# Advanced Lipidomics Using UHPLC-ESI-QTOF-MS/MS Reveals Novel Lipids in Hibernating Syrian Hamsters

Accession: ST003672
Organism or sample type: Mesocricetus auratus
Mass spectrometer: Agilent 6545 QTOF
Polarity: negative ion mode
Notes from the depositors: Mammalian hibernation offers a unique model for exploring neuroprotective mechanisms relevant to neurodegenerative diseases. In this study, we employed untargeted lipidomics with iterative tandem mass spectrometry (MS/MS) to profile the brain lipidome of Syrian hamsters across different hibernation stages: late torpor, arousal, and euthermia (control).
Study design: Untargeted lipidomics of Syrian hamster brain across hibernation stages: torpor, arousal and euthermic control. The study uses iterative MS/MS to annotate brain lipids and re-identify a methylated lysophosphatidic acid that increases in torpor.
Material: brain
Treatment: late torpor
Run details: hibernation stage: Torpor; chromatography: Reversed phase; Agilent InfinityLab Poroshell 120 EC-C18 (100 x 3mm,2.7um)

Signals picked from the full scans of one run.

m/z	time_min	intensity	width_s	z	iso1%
1152.672	11.89	2.5e3	3	1	64
1126.656	11.89	1.7e3	5	-	-
127.054	11.89	1.7e3	3	-	-
663.527	11.89	1.7e3	3	-	-
519.369	11.89	1.6e3	9	-	-
1194.660	11.89	1.5e3	2	-	-
1082.586	11.89	1.5e3	2	-	-
692.555	11.89	1.5e3	3	-	-
839.555	11.89	1.4e3	7	-	-
583.387	11.89	1.3e3	10	-	-
441.261	11.89	1.2e3	4	-	-
1104.674	11.89	9.6e2	2	-	-
525.330	11.89	9.1e2	11	-	-
102.932	11.89	8.6e2	5	-	-
285.221	11.90	4.3e3	3	-	-
303.231	11.90	4.1e3	4	-	-
850.674	11.90	3.4e3	2	1	60
521.274	11.90	3.0e3	5	1	37
899.772	11.90	2.9e3	3	1	55
927.800	11.90	2.3e3	3	1	58
856.685	11.90	1.8e3	3	-	-
740.639	11.90	1.7e3	4	1	57
132.922	11.90	1.6e3	4	-	-
743.614	11.90	1.5e3	4	-	-
443.258	11.90	1.5e3	3	-	-
689.544	11.90	1.4e3	3	-	-
843.596	11.90	1.3e3	5	-	-
716.594	11.90	1.2e3	3	-	-
214.058	11.90	1.1e3	35	-	-
457.275	11.90	1.1e3	4	-	-
366.269	11.90	1.1e3	5	-	-
852.568	11.90	1.0e3	4	-	-
483.312	11.90	9.6e2	8	-	-
724.518	11.91	4.4e3	3	1	53
848.806	11.91	4.2e3	3	1	77
676.599	11.91	4.1e3	3	1	53
638.573	11.91	2.3e3	3	-	-
674.491	11.91	2.2e3	2	-	-
672.493	11.91	2.0e3	2	-	-
593.019	11.91	1.8e3	4	-	-
149.009	11.91	1.6e3	2	-	-
185.154	11.91	1.4e3	67	-	-
945.600	11.91	1.4e3	6	-	-
918.757	11.91	1.3e3	2	-	-
898.788	11.91	1.2e3	2	-	-
1026.600	11.91	1.1e3	2	-	-
983.994	11.91	8.7e2	4	-	-
419.301	11.92	4.1e3	24	1	37
618.582	11.92	3.6e3	4	1	49
165.040	11.92	3.2e3	2	-	-
601.342	11.92	1.9e3	29	1	45
636.592	11.92	1.8e3	3	-	-
240.060	11.92	1.8e3	3	-	-
447.270	11.92	1.7e3	4	-	-
493.338	11.92	1.7e3	96	-	-
297.046	11.92	1.7e3	15	-	-
613.361	11.92	1.6e3	27	-	-
804.645	11.92	9.6e2	3	-	-
433.317	11.92	9.4e2	7	-	-
110.991	11.92	9.2e2	34	-	-
1092.937	11.92	2.5e3	3	1	65
1136.678	11.92	2.0e3	2	1	78
1006.677	11.92	2.0e3	2	-	-
890.592	11.92	1.9e3	3	-	-
1114.695	11.92	1.9e3	2	-	-
1178.666	11.92	1.8e3	2	-	-
499.274	11.92	1.8e3	33	-	-
524.332	11.92	1.6e3	19	-	-
501.270	11.92	1.5e3	31	-	-
171.138	11.92	1.1e3	8	-	-
940.620	11.93	4.3e3	3	1	70
972.671	11.93	3.8e3	3	1	60
582.391	11.93	3.6e3	22	-	-
896.644	11.93	3.4e3	3	1	44
1117.699	11.93	2.8e3	2	1	69
929.647	11.93	1.8e3	2	-	-
769.621	11.93	1.7e3	2	-	-
593.408	11.93	1.7e3	19	-	-
888.594	11.93	1.6e3	2	-	-
625.562	11.93	1.5e3	5	-	-
1065.910	11.93	1.3e3	2	-	-
792.590	11.93	1.3e3	4	-	-
419.238	11.93	1.2e3	4	-	-
429.013	11.93	1.1e3	3	-	-
778.597	11.94	3.8e3	3	-	-
927.674	11.94	2.9e3	2	1	57
599.344	11.94	2.8e3	22	1	48
661.535	11.94	1.6e3	12	-	-
340.329	11.94	1.6e3	33	-	-
423.297	11.94	1.5e3	71	-	-
1009.677	11.94	1.2e3	2	-	-
752.611	11.94	1.1e3	8	-	-
1028.659	11.94	1.0e3	2	-	-
353.341	11.95	4.5e3	33	1	31
553.498	11.95	3.7e3	3	1	49
453.393	11.95	3.7e3	31	1	36
467.409	11.95	3.4e3	12	-	-
519.368	11.95	1.6e3	11	-	-
918.640	11.96	3.5e3	3	1	49
1128.673	11.96	3.4e3	4	1	62
667.514	11.96	2.7e3	18	-	-
495.441	11.96	2.6e3	29	-	-
684.611	11.96	2.0e3	4	-	-
1038.661	11.96	1.9e3	2	-	-
683.580	11.96	1.5e3	2	-	-
771.456	11.96	1.4e3	15	-	-
121.028	11.96	9.6e2	4	-	-
1056.901	11.97	4.3e3	2	1	56
644.597	11.97	4.1e3	3	1	51
1050.703	11.97	3.8e3	3	1	59
1078.851	11.97	3.8e3	3	1	78
958.652	11.97	3.2e3	4	1	54
986.658	11.97	3.2e3	3	1	67
1106.881	11.97	2.8e3	3	1	71
1112.835	11.97	2.6e3	3	1	75
932.702	11.97	2.6e3	3	1	66
1628.341	11.97	2.5e3	2	-	-
710.628	11.97	2.5e3	3	1	50
990.682	11.97	2.4e3	3	1	52
854.590	11.97	2.3e3	4	1	60
1106.691	11.97	2.3e3	3	1	66
1072.684	11.97	2.1e3	4	-	-
920.595	11.97	1.7e3	3	-	-
1170.661	11.97	1.7e3	3	-	-
682.533	11.97	1.6e3	11	-	-
1082.916	11.97	1.4e3	2	-	-
946.660	11.97	1.4e3	3	-	-
1040.662	11.97	1.3e3	3	-	-
824.580	11.97	1.2e3	2	-	-
1252.663	11.97	1.1e3	3	-	-
880.598	11.97	3.7e3	4	1	56
695.545	11.97	3.7e3	22	-	-
1026.751	11.97	3.6e3	2	1	66
1126.851	11.97	3.5e3	3	1	67
1092.866	11.97	3.4e3	3	1	74
1140.866	11.97	2.5e3	3	1	66
804.584	11.97	1.9e3	3	-	-
1120.895	11.97	1.5e3	2	-	-
1000.648	11.97	1.3e3	3	-	-
958.717	11.97	1.2e3	2	-	-
981.704	11.98	4.4e3	3	-	-
952.673	11.98	4.3e3	2	-	-
1614.329	11.98	4.2e3	2	1	101
920.680	11.98	2.7e3	4	1	60
1118.884	11.98	1.9e3	3	-	-
1626.324	11.98	1.8e3	2	-	-
857.606	11.98	1.6e3	12	-	-
288.029	11.98	1.5e3	19	-	-
727.570	11.98	1.4e3	6	-	-
1084.685	11.98	1.2e3	2	-	-
668.517	11.98	1.2e3	16	-	-
481.425	11.99	3.9e3	35	-	-
957.660	11.99	3.9e3	5	-	-
1096.932	11.99	3.7e3	3	1	66
681.530	11.99	3.5e3	9	-	-
313.077	11.99	3.2e3	3	-	-
723.577	11.99	2.8e3	36	-	-
1104.868	11.99	2.5e3	3	1	77
1068.902	11.99	2.4e3	2	1	71
1138.852	11.99	2.4e3	2	1	73
892.598	11.99	2.3e3	6	1	64
1090.853	11.99	2.3e3	2	-	-
1124.837	11.99	2.2e3	2	-	-
912.694	11.99	2.2e3	3	1	63
1052.767	11.99	2.1e3	2	-	-
1039.664	11.99	1.6e3	5	-	-
1062.704	11.99	1.5e3	2	-	-
1152.867	11.99	1.5e3	2	-	-
998.656	11.99	1.5e3	2	-	-
962.607	11.99	1.3e3	3	-	-
832.616	12.00	3.4e3	3	1	53
930.641	12.00	2.9e3	6	1	50
696.549	12.00	1.9e3	15	-	-
805.592	12.00	1.9e3	5	-	-
641.536	12.00	1.6e3	6	-	-
883.601	12.00	1.6e3	3	-	-
982.680	12.00	1.4e3	3	3	195
1012.646	12.00	1.3e3	5	-	-
711.435	12.00	1.0e3	12	-	-
1140.673	12.01	2.9e3	3	1	61
852.689	12.01	2.1e3	3	1	56
509.352	12.01	1.9e3	32	-	-
1182.662	12.01	1.9e3	3	1	76
797.564	12.01	1.6e3	23	-	-
519.348	12.01	1.3e3	30	-	-
468.412	12.01	1.1e3	30	-	-
1002.752	12.02	3.4e3	3	1	56
971.665	12.02	2.2e3	2	-	-
824.612	12.02	2.1e3	5	1	44
971.618	12.02	1.5e3	2	-	-
809.583	12.02	1.4e3	23	-	-
713.432	12.02	1.4e3	30	-	-
232.170	12.02	1.1e3	6	-	-
433.317	12.02	9.1e2	11	-	-
667.550	12.02	4.0e3	3	-	-
898.660	12.02	4.0e3	2	-	-
683.593	12.02	3.5e3	3	1	41
1034.709	12.02	3.1e3	3	-	-
1008.693	12.02	2.0e3	3	-	-
551.503	12.02	1.9e3	37	-	-
734.593	12.02	1.7e3	2	-	-
630.558	12.02	1.7e3	3	-	-
757.629	12.02	1.6e3	2	-	-
730.609	12.02	1.4e3	3	-	-
470.277	12.03	4.0e3	6	-	-
482.298	12.03	2.2e3	5	-	-
866.589	12.03	1.8e3	5	-	-
754.654	12.03	1.7e3	3	-	-
1056.690	12.03	1.6e3	2	-	-
1029.771	12.03	1.5e3	3	-	-
753.579	12.03	1.2e3	2	-	-
691.548	12.03	9.1e2	3	-	-
455.277	12.04	3.4e3	6	-	-
687.513	12.04	2.3e3	3	1	62
359.030	12.04	1.8e3	5	-	-
443.258	12.04	1.4e3	3	-	-
482.428	12.04	1.4e3	33	-	-
345.014	12.04	1.3e3	3	-	-
565.024	12.04	1.2e3	3	-	-
984.741	12.04	1.2e3	2	-	-
393.170	12.04	1.2e3	5	-	-
139.022	12.04	1.1e3	3	-	-
885.680	12.05	4.4e3	2	-	-
822.680	12.05	4.1e3	2	1	58
701.603	12.05	3.9e3	3	1	48
727.619	12.05	3.2e3	4	1	59
821.593	12.05	2.1e3	2	-	-
674.580	12.05	2.0e3	2	-	-
752.604	12.05	1.9e3	6	-	-
1010.757	12.05	1.9e3	2	-	-
447.269	12.05	1.9e3	293	-	-
964.705	12.05	1.8e3	2	1	62
663.515	12.05	1.6e3	6	-	-
457.276	12.05	1.5e3	5	-	-
841.001	12.05	1.5e3	3	-	-
388.028	12.05	1.4e3	4	-	-
633.364	12.05	1.3e3	3	-	-
483.306	12.05	1.2e3	5	-	-
823.594	12.05	1.1e3	3	-	-
606.481	12.05	1.0e3	6	-	-
501.241	12.05	9.8e2	3	-	-
579.517	12.06	4.3e3	2	1	44
337.234	12.06	4.0e3	365	-	-
871.649	12.06	3.7e3	2	-	-
722.630	12.06	3.5e3	3	1	60
720.576	12.06	3.3e3	3	1	55
700.595	12.06	3.2e3	4	-	-
675.022	12.06	3.0e3	5	-	-
725.603	12.06	2.9e3	3	1	57
632.597	12.06	2.4e3	3	-	-
938.689	12.06	2.1e3	2	-	-
717.010	12.06	2.0e3	3	-	-
205.159	12.06	1.3e3	26	-	-
277.027	12.06	1.2e3	3	-	-
647.027	12.06	1.2e3	3	-	-
529.273	12.06	1.2e3	5	-	-
792.582	12.06	1.1e3	2	-	-
471.281	12.06	1.1e3	4	-	-
972.732	12.06	1.0e3	2	-	-
568.975	12.06	1.0e3	2	-	-
809.618	12.06	9.4e2	4	-	-
444.983	12.06	9.3e2	3	-	-
689.526	12.07	4.3e3	3	1	44
636.592	12.07	4.2e3	3	1	54
699.588	12.07	4.2e3	3	-	-
396.392	12.07	3.3e3	38	-	-
382.376	12.07	3.3e3	20	-	-
844.606	12.07	3.0e3	17	-	-
830.587	12.07	3.0e3	49	-	-
799.012	12.07	2.8e3	4	-	-
672.570	12.07	2.6e3	3	-	-
751.607	12.07	2.3e3	19	-	-
419.238	12.07	2.0e3	358	-	-
593.550	12.07	1.9e3	12	-	-
477.467	12.07	1.8e3	3	-	-
750.585	12.07	1.5e3	2	-	-
427.017	12.07	1.5e3	4	-	-
483.021	12.07	1.4e3	4	-	-
583.377	12.07	1.4e3	4	-	-
199.169	12.07	1.3e3	62	-	-
757.021	12.07	1.3e3	3	-	-
523.034	12.07	1.2e3	3	-	-
789.627	12.07	1.1e3	115	-	-
752.570	12.07	1.1e3	4	-	-
122.968	12.07	1.0e3	4	-	-
485.001	12.07	9.6e2	2	-	-
709.607	12.07	2.9e3	3	1	49
622.476	12.07	2.7e3	22	-	-
719.590	12.07	2.0e3	47	-	-
760.606	12.07	1.4e3	2	-	-
682.591	12.07	1.4e3	2	-	-
470.031	12.07	1.2e3	3	-	-
253.081	12.07	1.2e3	5	-	-
183.004	12.07	1.1e3	4	-	-
253.216	12.07	8.7e2	12	-	-
595.541	12.08	4.0e3	23	-	-
840.691	12.08	3.9e3	4	1	59
709.562	12.08	3.1e3	18	1	44
1060.685	12.09	4.2e3	3	1	63
974.659	12.09	3.8e3	3	1	65
978.683	12.09	3.4e3	3	1	70
1142.688	12.09	2.2e3	2	-	-
894.610	12.09	1.7e3	4	-	-
900.707	12.09	1.3e3	4	-	-
903.689	12.09	1.2e3	3	-	-
1098.948	12.09	1.1e3	2	-	-
341.268	12.09	8.9e2	5	-	-
994.715	12.10	2.5e3	3	1	64
812.616	12.10	2.4e3	4	1	47
605.477	12.10	2.4e3	22	-	-
966.687	12.10	2.3e3	3	1	72
859.682	12.10	2.1e3	2	-	-
1084.602	12.10	1.9e3	5	1	70
611.525	12.10	1.6e3	2	-	-
972.676	12.10	1.5e3	3	-	-
960.735	12.10	1.3e3	2	-	-
627.523	12.10	9.9e2	18	-	-
1166.604	12.10	9.6e2	4	-	-
1110.948	12.11	4.2e3	2	1	63
1104.868	12.11	4.0e3	3	1	74
1028.767	12.11	3.8e3	2	1	53
944.657	12.11	3.7e3	3	1	55
1152.868	12.11	2.9e3	3	1	87
1138.852	12.11	2.7e3	3	1	67
1082.916	12.11	2.7e3	3	1	76
1610.289	12.11	2.6e3	2	1	102
1655.364	12.11	2.5e3	2	-	-
1166.883	12.11	2.3e3	2	1	71
984.670	12.11	2.3e3	3	1	56
523.472	12.11	2.0e3	31	-	-
911.655	12.11	1.7e3	6	-	-
1012.668	12.11	1.5e3	2	-	-
918.692	12.11	1.4e3	2	-	-
786.603	12.11	1.4e3	4	-	-
868.607	12.11	1.3e3	7	-	-
499.274	12.11	1.2e3	5	-	-
810.583	12.11	8.1e2	5	-	-
926.707	12.12	3.7e3	3	1	51
1002.599	12.12	3.7e3	5	1	50
906.603	12.12	3.4e3	3	1	59
1118.883	12.12	3.3e3	2	1	72
1054.783	12.12	2.6e3	2	-	-
1132.899	12.12	2.4e3	2	1	59
557.493	12.12	2.4e3	3	1	38
509.456	12.12	2.1e3	32	-	-
1132.705	12.12	2.1e3	3	1	60
944.699	12.12	1.7e3	2	-	-
1026.660	12.12	1.7e3	3	1	49
278.186	12.12	1.5e3	75	-	-
1066.676	12.12	1.0e3	2	-	-
924.661	12.12	9.8e2	2	-	-
1236.692	12.12	9.6e2	2	-	-
1196.677	12.12	3.3e3	4	1	62
1028.617	12.12	2.1e3	5	1	52
1278.680	12.12	2.1e3	4	1	64
841.570	12.12	1.1e3	3	-	-
596.541	12.13	1.9e3	23	-	-
867.596	12.13	1.1e3	20	-	-
501.269	12.13	1.0e3	5	-	-
1360.682	12.13	1.0e3	2	-	-
593.408	12.13	8.7e2	5	-	-
389.290	12.14	1.4e3	15	-	-
1110.619	12.14	1.4e3	4	-	-
785.618	12.14	1.4e3	5	-	-
884.716	12.14	1.3e3	3	-	-
292.202	12.14	1.2e3	87	-	-
306.217	12.14	1.1e3	42	-	-
648.286	12.14	1.0e3	2	-	-
861.679	12.15	2.2e3	4	-	-
834.657	12.15	1.9e3	3	-	-
693.479	12.15	1.9e3	52	-	-
537.487	12.15	1.8e3	48	-	-
639.512	12.15	1.8e3	3	-	-
294.179	12.15	1.1e3	28	-	-
418.325	12.15	8.7e2	4	-	-
633.457	12.15	8.0e2	2	-	-
695.632	12.16	2.5e3	6	-	-
771.645	12.16	2.0e3	3	1	64
798.680	12.16	1.6e3	2	-	-
836.694	12.16	1.2e3	3	-	-
101.060	12.16	7.7e2	2	-	-
566.522	12.16	7.5e2	3	-	-
896.718	12.17	3.6e3	3	1	50
768.670	12.17	2.7e3	3	-	-
1004.767	12.17	2.4e3	2	1	72
669.620	12.17	1.9e3	3	-	-
744.624	12.17	1.8e3	3	-	-
415.306	12.17	1.2e3	2	-	-
871.624	12.17	1.1e3	17	-	-
667.516	12.17	7.6e2	4	-	-
638.608	12.17	4.5e3	4	1	43
1030.782	12.17	2.4e3	3	1	69
924.674	12.17	2.2e3	4	1	55
171.138	12.17	1.2e3	27	-	-
715.021	12.17	6.8e2	2	-	-
1034.709	12.18	3.5e3	3	1	62
698.628	12.18	3.1e3	4	1	49
738.658	12.18	3.0e3	4	-	-
1056.691	12.18	1.8e3	2	-	-
924.804	12.18	1.3e3	4	-	-
